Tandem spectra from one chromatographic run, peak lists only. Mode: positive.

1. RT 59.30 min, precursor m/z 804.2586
207.0085 2
237.0272 22
311.1002 2
392.3367 2
418.3484 3
459.1307 2
533.2597 3
605.6188 15
755.1578 100
760.5184 3

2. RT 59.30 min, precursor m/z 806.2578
163.0604 3
184.0730 6
223.0635 2
237.0791 100
238.0795 28
239.0756 27
311.0976 6
312.0984 2
313.0956 3
665.5484 2

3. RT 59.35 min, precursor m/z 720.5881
184.0123 100
184.9966 3
482.5040 1
578.5626 1
579.6367 22
597.6015 2
605.7150 1
662.4695 1
702.7349 2
703.7824 2

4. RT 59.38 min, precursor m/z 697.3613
151.0562 1
209.1619 2
305.3232 21
323.3232 100
340.0262 31
551.6453 1
599.6005 2
678.4911 2
680.2288 51
680.9673 1

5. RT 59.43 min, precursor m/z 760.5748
183.9895 100
184.9432 11
294.2729 4
295.3282 1
606.6028 4
637.6526 1
743.6876 1
760.5699 25

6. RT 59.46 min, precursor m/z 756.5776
363.3031 18
364.2883 41
365.2791 31
366.2319 5
392.3549 71
393.3119 100
394.2695 53
615.5956 18
697.5528 29
738.6060 29

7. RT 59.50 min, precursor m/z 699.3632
307.2924 13
322.3520 3
323.3232 100
324.3362 39
325.3352 58
340.0467 19
341.0349 10
342.0215 33
681.5668 23
682.3591 99

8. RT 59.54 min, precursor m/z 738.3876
163.8943 3
294.2599 7
295.2912 6
378.2671 6
400.2800 5
597.5580 3
615.6018 4
679.4738 3
695.5414 100
720.7610 5

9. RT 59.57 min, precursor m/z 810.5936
146.9816 100
184.0730 42
467.2524 5
605.5496 47
606.5524 10
627.5310 67
628.5348 13
751.5233 17
752.5276 4
810.5997 6

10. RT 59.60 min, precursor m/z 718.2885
184.0055 100
340.3116 6
378.3138 21
379.3234 27
380.3781 6
392.3276 11
393.3386 12
577.6337 80
699.6743 10
700.7562 6

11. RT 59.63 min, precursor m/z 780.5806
364.3001 60
390.3141 37
392.3569 46
393.3224 56
394.3337 27
417.4202 33
418.3530 72
639.6406 100
721.5737 36
762.6758 39

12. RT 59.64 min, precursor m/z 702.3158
95.0854 4
137.1811 3
210.2560 3
311.2568 5
339.2888 100
364.2605 11
371.8399 3
400.3435 3
460.4761 3
702.3201 100

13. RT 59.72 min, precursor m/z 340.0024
104.0009 14
121.0578 15
263.0782 15
265.2443 51
266.3284 16
276.0000 96
280.2672 16
304.0663 30
322.3140 100
323.3352 30

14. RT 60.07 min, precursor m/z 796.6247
183.9506 38
369.3322 2
613.6494 2
654.9129 6
655.6094 100
736.6005 15
737.5715 27
752.5654 3
753.5667 4
778.7184 2

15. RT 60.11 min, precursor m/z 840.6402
183.9404 59
207.8888 7
633.6551 7
655.6336 100
742.5923 6
753.5948 9
781.6556 12
782.5955 13
797.6514 8
840.6418 25

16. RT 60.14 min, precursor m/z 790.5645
184.0235 69
185.0038 15
185.9899 3
506.3347 2
591.7307 1
605.6583 100
649.6508 3
692.6833 1
746.7386 1
747.6344 7

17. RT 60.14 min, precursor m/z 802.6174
120.9659 6
164.0081 16
184.0729 100
307.2989 3
491.2525 5
639.5694 5
661.5508 11
662.5551 3
759.5277 29
760.5319 7

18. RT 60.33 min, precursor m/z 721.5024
183.9738 100
185.0014 18
364.2844 12
566.6722 5
598.7042 6
663.6714 9
679.6290 5
703.6525 8
704.5900 19
705.5381 21

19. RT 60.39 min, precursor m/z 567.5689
282.3232 86
283.2659 23
299.3519 20
300.3524 23
310.3562 100
311.2967 25
327.3514 21
328.3374 31
548.6251 26
549.5943 6

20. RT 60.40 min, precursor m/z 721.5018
184.0027 100
184.9699 12
371.1289 3
565.6350 7
566.6784 2
580.6705 4
623.6439 2
661.6136 4
663.5627 2
703.7231 8

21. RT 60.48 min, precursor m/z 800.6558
183.9570 100
184.9948 15
615.6980 8
620.6383 13
659.6669 55
741.7017 10
757.5721 38
781.9135 7
782.7083 53
800.6455 42

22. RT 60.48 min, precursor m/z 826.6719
120.9658 26
164.0080 33
184.0728 100
185.0766 13
222.0132 25
335.3301 13
487.2203 24
605.5487 11
685.5510 58
783.5272 59

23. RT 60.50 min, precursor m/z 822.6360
124.9997 1
184.0732 23
185.0768 1
822.6423 100

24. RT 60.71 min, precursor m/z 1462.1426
392.3425 87
393.3115 36
591.7803 28
730.6671 61
731.6406 100
732.6647 98
981.7601 50
982.8141 57
1256.9963 22
1335.0598 20

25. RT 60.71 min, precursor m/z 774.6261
124.9372 3
124.9996 8
167.9795 10
184.0729 100
185.0765 11
185.9898 3
186.0773 3
226.0210 1
731.4954 5
732.4982 2

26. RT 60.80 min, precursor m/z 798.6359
183.9680 96
392.2657 4
407.3302 3
532.4832 2
591.6915 2
657.6471 100
737.7745 8
738.6251 63
739.6121 29
755.5458 3

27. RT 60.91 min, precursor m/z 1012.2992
281.0107 37
341.0212 13
355.0381 53
371.0926 19
429.0672 95
445.1818 13
503.0936 100
956.5604 18
963.2673 82
977.3633 26

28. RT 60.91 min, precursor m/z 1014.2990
281.0959 48
355.2545 42
429.2264 71
430.1748 48
431.1600 64
503.2753 66
505.2909 39
964.5895 69
965.4030 100
979.3969 57

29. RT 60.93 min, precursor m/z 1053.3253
605.6790 19
797.5746 21
837.8227 29
992.2429 31
993.0517 25
993.9848 68
994.7848 20
1017.7724 100
1035.2767 63
1036.1545 43

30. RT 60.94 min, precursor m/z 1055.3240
967.0782 22
970.6753 48
995.2157 65
996.0657 57
1011.7466 27
1017.8317 30
1019.6418 100
1037.1205 65
1037.8770 82
1050.8901 22

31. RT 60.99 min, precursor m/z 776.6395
104.1067 1
124.9997 3
146.9817 3
167.9796 1
184.0730 100
185.0766 20
186.0773 7
652.5989 19
653.6035 3

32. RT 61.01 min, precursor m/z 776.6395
184.0008 61
184.9869 13
185.9839 3
652.6823 100
653.5879 1
732.6235 1
733.5618 3
776.6450 23

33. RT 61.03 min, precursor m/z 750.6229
183.9873 100
184.9847 24
185.9661 8
364.2905 2
387.3739 1
390.3749 1
626.6428 51
707.5839 3
732.6152 1
750.6266 12

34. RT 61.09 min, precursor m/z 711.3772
319.3492 18
337.3414 82
340.0329 20
565.6599 100
587.6337 44
590.6276 11
591.6743 33
612.6506 11
613.6362 18
694.2132 47

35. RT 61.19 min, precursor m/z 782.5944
361.2868 14
362.2934 22
363.3083 12
390.3063 19
420.4009 65
421.3674 100
422.3361 53
641.6187 38
723.5615 42
764.6285 26

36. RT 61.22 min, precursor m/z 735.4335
184.0047 21
322.0258 28
361.4043 37
379.3816 100
593.6687 6
594.6523 12
611.6290 10
637.6816 7
717.8645 9
718.4883 24

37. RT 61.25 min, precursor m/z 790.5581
184.0050 58
184.9985 14
186.0102 4
605.6644 100
649.6008 4
692.5453 1
731.6506 3
747.5934 10
771.7477 2
772.7959 4

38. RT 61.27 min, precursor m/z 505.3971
401.4823 4
445.4440 12
446.3912 5
455.5276 23
459.7067 6
469.6724 13
486.8161 8
487.5146 100
488.5294 20
496.9524 14

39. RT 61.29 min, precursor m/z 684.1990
149.0446 20
221.0841 41
225.0425 19
281.0507 17
285.0092 13
341.0172 100
355.0692 59
359.0278 53
400.9836 16
429.0877 37

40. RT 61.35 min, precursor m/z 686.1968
149.0446 44
221.0840 65
341.0170 98
342.0177 56
343.0149 100
355.0692 57
357.0671 62
359.0278 52
361.0255 55
431.0859 48

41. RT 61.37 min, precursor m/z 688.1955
221.0841 39
223.0801 33
341.0172 37
342.0178 40
343.0149 100
344.0151 46
345.0128 35
357.0671 59
361.0254 53
431.0857 34

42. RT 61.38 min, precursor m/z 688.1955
343.0210 16
345.0340 8
357.0801 21
358.0645 10
359.0719 9
429.1356 17
430.1444 28
431.1219 100
432.1054 61
433.0715 83

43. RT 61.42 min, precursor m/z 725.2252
362.3235 31
364.2592 100
365.2760 50
601.6029 28
627.5950 59
666.5422 76
681.4891 72
682.5858 57
706.6351 31
707.6309 86

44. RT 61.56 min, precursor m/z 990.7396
648.6076 21
810.8171 31
828.7970 33
836.7405 19
850.5653 23
930.9240 37
932.1194 22
960.7012 28
972.8751 100
973.8496 22

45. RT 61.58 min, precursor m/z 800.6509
183.9802 54
659.6332 100
739.6519 2
740.6099 7
741.6158 1
757.5594 2
800.6591 15

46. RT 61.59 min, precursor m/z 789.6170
184.0184 100
184.9995 13
186.0248 2
322.3445 3
505.3494 2
604.6034 7
664.7552 2
691.5451 3
770.8567 2
771.7622 8

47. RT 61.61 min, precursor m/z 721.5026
183.9884 100
184.9834 10
579.5880 6
580.6015 33
606.6537 3
661.5070 10
663.6282 5
702.4814 5
703.6914 21
704.6233 4

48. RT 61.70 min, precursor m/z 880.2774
163.0600 5
184.0730 3
207.0684 2
223.0633 3
237.0788 100
238.0792 26
239.0753 23
311.0972 6
312.0984 2
313.0938 3

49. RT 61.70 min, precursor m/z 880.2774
207.0940 2
237.0440 15
238.0466 6
239.0514 4
311.1339 2
608.3589 1
609.2643 4
829.5190 3
830.6881 20
831.3104 100

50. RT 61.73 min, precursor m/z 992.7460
668.7266 19
796.7075 27
799.4174 19
810.7199 27
846.8087 25
932.7757 34
933.6266 24
934.7331 39
974.9257 95
975.8421 100

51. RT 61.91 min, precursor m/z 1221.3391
355.1022 35
796.6963 28
815.9379 32
918.9429 43
920.1435 35
1162.8922 54
1186.6134 100
1187.3834 92
1204.3765 74
1205.0686 67

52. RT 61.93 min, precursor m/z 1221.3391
341.0155 43
503.2233 61
814.2224 37
838.0203 46
839.6138 35
1133.2413 55
1161.7900 39
1185.2712 41
1186.3134 69
1203.1328 100

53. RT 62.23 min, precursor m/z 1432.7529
534.3019 41
686.2198 49
822.3829 48
838.8871 100
953.1310 57
961.8619 64
1127.3799 63
1160.9727 66
1413.9767 99
1415.3914 78

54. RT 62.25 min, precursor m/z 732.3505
110.1153 1
184.0729 33
302.9530 2
397.0461 2
412.0233 2
441.2282 1
539.2762 1
542.1706 1
604.1672 2
732.3521 100

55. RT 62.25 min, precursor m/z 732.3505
184.0009 100
364.3664 7
365.4299 6
392.3848 14
393.3731 18
394.3602 9
591.6059 54
672.6489 6
713.8141 6
714.7319 21

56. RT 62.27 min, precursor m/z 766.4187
120.9659 17
146.9816 19
164.0080 21
184.0729 100
279.2675 6
294.3147 8
295.3179 6
668.4733 21
707.4979 9
723.5269 13

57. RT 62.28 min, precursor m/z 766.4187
184.0094 15
625.6088 22
641.7816 9
642.6116 5
668.5558 27
707.5941 81
708.9175 9
723.6097 100
748.6846 13
749.6422 10

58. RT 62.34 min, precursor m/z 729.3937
335.3282 31
352.4164 71
355.2637 46
390.3795 29
392.1203 39
669.5936 51
694.5471 31
710.6808 46
711.7572 100
712.4067 60

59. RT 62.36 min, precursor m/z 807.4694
387.2965 24
388.2917 25
420.3016 100
421.3191 72
448.3411 39
449.3566 32
626.6486 16
763.5692 47
764.5637 18
789.6423 36

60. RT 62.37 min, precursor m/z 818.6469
183.9844 100
185.0184 24
186.0101 13
434.4099 3
633.6426 56
656.8113 4
758.8483 4
759.7345 19
775.7243 5
800.7634 11

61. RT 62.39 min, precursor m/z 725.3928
179.1890 1
237.2833 2
333.3831 30
340.0522 22
350.1799 2
351.3638 100
705.7993 1
706.9197 3
708.2865 39

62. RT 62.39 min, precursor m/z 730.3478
167.0637 25
182.2186 25
211.0631 26
303.7194 25
434.1439 28
470.4468 25
545.4405 26
671.2214 26
722.1268 31
730.3530 100

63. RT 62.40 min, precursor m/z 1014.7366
852.6882 13
853.6917 5
1014.7405 100

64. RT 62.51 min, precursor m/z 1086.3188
281.0155 18
355.0635 74
356.0776 40
371.1900 14
429.0960 35
430.0991 24
503.1588 30
504.2057 29
1038.2068 100
1052.3425 31

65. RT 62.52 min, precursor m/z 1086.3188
281.0804 30
341.0695 18
355.0659 100
371.1646 16
429.0887 55
445.1101 13
503.1562 55
577.0644 11
1037.2045 81
1051.3271 33

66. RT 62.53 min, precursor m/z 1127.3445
1017.1055 18
1040.3041 37
1041.2089 16
1043.6403 51
1065.9126 36
1068.0573 26
1069.0427 17
1092.4779 24
1109.9922 60
1110.9348 100

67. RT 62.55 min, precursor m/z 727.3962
340.0557 22
342.0781 24
352.3997 36
353.3629 59
364.4202 23
667.6265 23
668.6456 54
669.7552 15
709.7573 50
710.5292 100

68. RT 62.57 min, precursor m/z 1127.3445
838.7826 34
1039.1803 29
1042.6599 50
1044.5695 26
1066.9912 30
1067.8931 67
1083.5016 32
1091.9692 27
1108.9946 100
1109.9734 55

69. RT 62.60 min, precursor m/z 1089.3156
355.0383 48
356.1093 40
357.1090 30
429.1442 26
430.1971 46
505.1861 25
1039.2202 58
1040.2717 100
1054.1595 38
1071.8015 32

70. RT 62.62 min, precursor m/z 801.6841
184.0239 100
184.9006 3
659.7574 2
660.7061 23
741.6831 1
757.6956 1
758.7219 1
783.1863 2
783.8104 13

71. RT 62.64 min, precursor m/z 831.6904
184.0018 100
668.7786 1
669.7943 4
690.7454 3
708.7040 2
754.7178 1
787.6039 2
788.6397 19
813.1822 2
813.7936 31

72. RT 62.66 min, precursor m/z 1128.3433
838.6751 31
1037.9626 16
1045.6146 47
1069.1697 27
1069.9613 45
1070.8298 38
1072.8019 17
1112.0363 100
1112.8937 74
1113.8635 59

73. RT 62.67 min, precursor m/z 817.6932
184.0186 100
185.0100 18
186.0415 3
632.6427 5
654.7299 4
655.7499 22
757.7145 3
758.7318 3
774.7258 4
799.7104 7

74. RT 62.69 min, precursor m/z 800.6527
183.9654 80
184.7886 1
659.6328 100
660.3112 3
740.6242 4
741.6267 2
757.5532 4
781.8211 2
782.7376 3
783.7295 2

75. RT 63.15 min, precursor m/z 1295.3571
428.9847 38
856.1577 35
1156.6161 34
1192.2333 46
1212.0168 57
1235.9938 83
1236.9547 46
1261.2457 98
1278.2411 100
1279.2794 48

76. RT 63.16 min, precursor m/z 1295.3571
355.0127 34
356.6562 53
1207.2385 41
1210.7135 35
1235.2374 58
1236.5143 39
1259.3922 36
1260.5676 48
1277.2697 49
1278.0228 100

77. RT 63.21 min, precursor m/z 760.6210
184.0405 22
364.3192 8
365.3305 10
392.3651 8
393.3796 10
420.4139 11
421.4025 19
422.3931 11
619.6812 100
742.7095 10

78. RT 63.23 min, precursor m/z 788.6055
184.0322 100
185.0762 2
524.4621 1
603.6497 17
647.6917 42
690.6313 2
728.6816 1
729.6335 2
769.9305 2
770.7826 6

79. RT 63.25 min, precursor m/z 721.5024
124.9997 2
184.0730 100
185.0766 11

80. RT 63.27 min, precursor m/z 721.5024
183.9616 100
184.9714 8
451.5079 22
579.6343 6
580.5726 9
661.4618 17
663.5239 10
702.6962 15
703.5835 47
704.5585 11

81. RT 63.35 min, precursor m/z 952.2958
237.0217 18
311.0872 3
355.0667 1
371.0685 1
385.2232 1
533.2131 1
607.2438 4
681.2253 7
902.4230 13
903.3001 100

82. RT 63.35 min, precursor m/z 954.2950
163.0602 4
207.0682 3
223.0634 3
237.0788 100
238.0793 25
239.0754 19
281.0505 1
311.0972 6
312.0985 2
313.0950 2

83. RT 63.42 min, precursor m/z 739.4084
339.9690 24
347.3322 31
365.3352 100
618.7180 6
619.6829 18
640.6276 6
641.5908 10
720.8343 5
721.7300 13
722.3681 29

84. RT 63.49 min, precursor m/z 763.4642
183.9698 15
283.0137 6
321.9780 22
389.3867 44
407.3889 100
506.1304 6
621.6710 6
622.6346 8
745.7673 9
746.4556 17

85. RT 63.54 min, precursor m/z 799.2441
184.0618 53
657.6734 16
658.7242 13
738.7733 17
739.6185 100
740.6599 27
755.5885 18
756.5853 10
780.8450 19
781.8398 26

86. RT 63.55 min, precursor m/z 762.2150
184.0312 49
281.0605 55
282.0532 42
283.0452 75
431.1398 46
433.1036 29
505.1793 65
506.1789 45
507.1658 77
620.6910 100

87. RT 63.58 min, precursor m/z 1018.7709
496.4739 12
522.6870 9
676.8062 13
838.7084 18
856.6585 100
878.6089 15
958.8669 18
960.7435 30
1000.7047 73
1001.6393 19

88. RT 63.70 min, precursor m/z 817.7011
184.0125 100
184.9835 26
185.9830 9
757.7393 2
758.6566 1
799.7409 28
800.6605 1

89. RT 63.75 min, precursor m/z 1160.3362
355.0196 22
1048.0386 19
1072.8478 20
1101.8657 28
1102.9408 20
1110.9691 19
1112.1313 41
1125.4161 35
1143.0767 78
1144.0255 100

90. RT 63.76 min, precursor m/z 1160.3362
802.5195 34
838.7314 28
927.9287 53
948.9132 28
1100.1543 74
1101.8109 68
1110.9829 66
1125.0869 57
1142.1643 100
1142.9575 99

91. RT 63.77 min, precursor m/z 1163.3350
429.0989 40
1078.6836 32
1102.7963 40
1104.7672 39
1105.3931 26
1114.3658 48
1128.3541 36
1145.1002 100
1145.9614 59
1147.1232 28

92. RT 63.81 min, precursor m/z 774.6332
183.9826 100
184.7854 2
390.3323 2
619.6606 2
633.6469 18
714.6880 1
731.5601 6
755.6935 2
756.7556 5
757.6973 2

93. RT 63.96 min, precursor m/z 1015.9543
708.5923 13
824.6946 12
837.7178 22
840.6790 12
931.6663 23
943.7369 12
955.7820 57
956.6666 24
997.9640 100
998.8602 22

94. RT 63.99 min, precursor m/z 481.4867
111.1008 1
294.2755 1
388.4610 4
390.4697 3
406.4662 16
407.4531 3
408.4717 3
425.6770 20
426.4883 100
427.4054 15

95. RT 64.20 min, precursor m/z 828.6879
184.0191 54
184.7999 1
564.5298 1
629.6800 2
687.7426 100
769.7328 2
785.7612 1
810.8671 2
811.7045 1

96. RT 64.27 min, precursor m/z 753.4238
263.2120 2
277.3433 1
291.3016 1
340.0040 23
361.3758 38
378.7844 7
379.4171 100
734.2965 1
735.3127 3
736.4054 27

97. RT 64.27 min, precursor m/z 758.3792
184.0728 69
281.0505 5
339.2888 21
341.0167 4
367.3192 25
392.2886 3
395.3507 13
415.0388 3
420.3190 3
758.3820 100

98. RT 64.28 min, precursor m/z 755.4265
340.0803 17
341.0715 8
342.0429 21
379.4289 100
380.4274 54
381.4311 76
696.5925 3
735.6151 4
736.8733 6
738.3583 63

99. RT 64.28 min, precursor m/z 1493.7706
603.6958 53
761.6822 46
860.4242 39
873.3220 62
877.5845 100
893.5743 45
920.1848 46
1400.1730 46
1475.4106 45
1476.1654 61

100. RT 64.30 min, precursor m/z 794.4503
120.9656 5
124.9995 3
146.9815 12
164.0079 9
184.0728 100
264.2680 3
307.2990 4
589.5518 3
735.5282 12
751.5577 10

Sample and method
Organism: Homo sapiens
Instrument: LTQ Orbitrap Velos
Sample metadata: time: 7 hours; treatment: MERS-CoV expressing RFP infection; method: lipidomics, positive mode; material: Calu-3 2B4 cells
Study: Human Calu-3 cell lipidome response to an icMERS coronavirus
